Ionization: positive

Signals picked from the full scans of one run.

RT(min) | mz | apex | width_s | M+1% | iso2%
0.30 | 141.960 | 1.4e2 | 22 | 10 | 15
0.47 | 141.962 | 1.3e2 | 7 | - | -
0.56 | 141.961 | 1.3e2 | 8 | - | -
0.70 | 128.023 | 1.6e2 | 5 | - | -
0.70 | 524.871 | 1.2e2 | 4 | - | -
0.70 | 450.876 | 9.9e1 | 3 | - | -
0.70 | 614.835 | 8.7e1 | 3 | - | -
0.70 | 613.832 | 8.6e1 | 4 | - | -
0.71 | 640.838 | 5.8e2 | 3 | - | -
0.71 | 638.836 | 4.6e2 | 4 | - | -
0.71 | 200.969 | 4.3e2 | 4 | - | -
0.71 | 641.835 | 4.2e2 | 4 | - | -
0.71 | 639.838 | 3.9e2 | 4 | - | -
0.71 | 112.009 | 3.5e2 | 5 | - | -
0.71 | 642.835 | 3.4e2 | 4 | - | -
0.71 | 382.908 | 3.2e2 | 4 | - | -
0.71 | 669.788 | 2.5e2 | 4 | - | -
0.71 | 224.985 | 2.5e2 | 4 | - | -
0.71 | 384.908 | 2.5e2 | 4 | - | -
0.71 | 268.939 | 2.4e2 | 4 | - | -
0.71 | 213.911 | 2.3e2 | 3 | - | -
0.71 | 413.863 | 2.3e2 | 4 | - | -
0.71 | 184.959 | 2.1e2 | 4 | - | -
0.71 | 114.992 | 1.8e2 | 4 | - | -
0.71 | 201.971 | 1.7e2 | 4 | - | -
0.71 | 202.970 | 1.7e2 | 4 | - | -
0.71 | 151.036 | 1.5e2 | 5 | - | -
0.71 | 610.838 | 9.6e1 | 4 | - | -
0.71 | 525.870 | 9.2e1 | 4 | - | -
0.71 | 112.972 | 8.8e1 | 4 | - | -
0.71 | 296.935 | 8.5e1 | 4 | - | -
0.71 | 214.911 | 8.1e1 | 3 | - | -
0.72 | 110.003 | 8.1e2 | 3 | - | -
0.72 | 223.981 | 6.6e2 | 4 | - | -
0.72 | 182.959 | 5.3e2 | 4 | - | -
0.72 | 225.983 | 2.6e2 | 4 | 26 | -
0.72 | 670.791 | 2.1e2 | 4 | - | -
0.72 | 254.935 | 2.1e2 | 4 | - | -
0.72 | 140.965 | 2.0e2 | 5 | - | -
0.72 | 383.912 | 1.8e2 | 4 | - | -
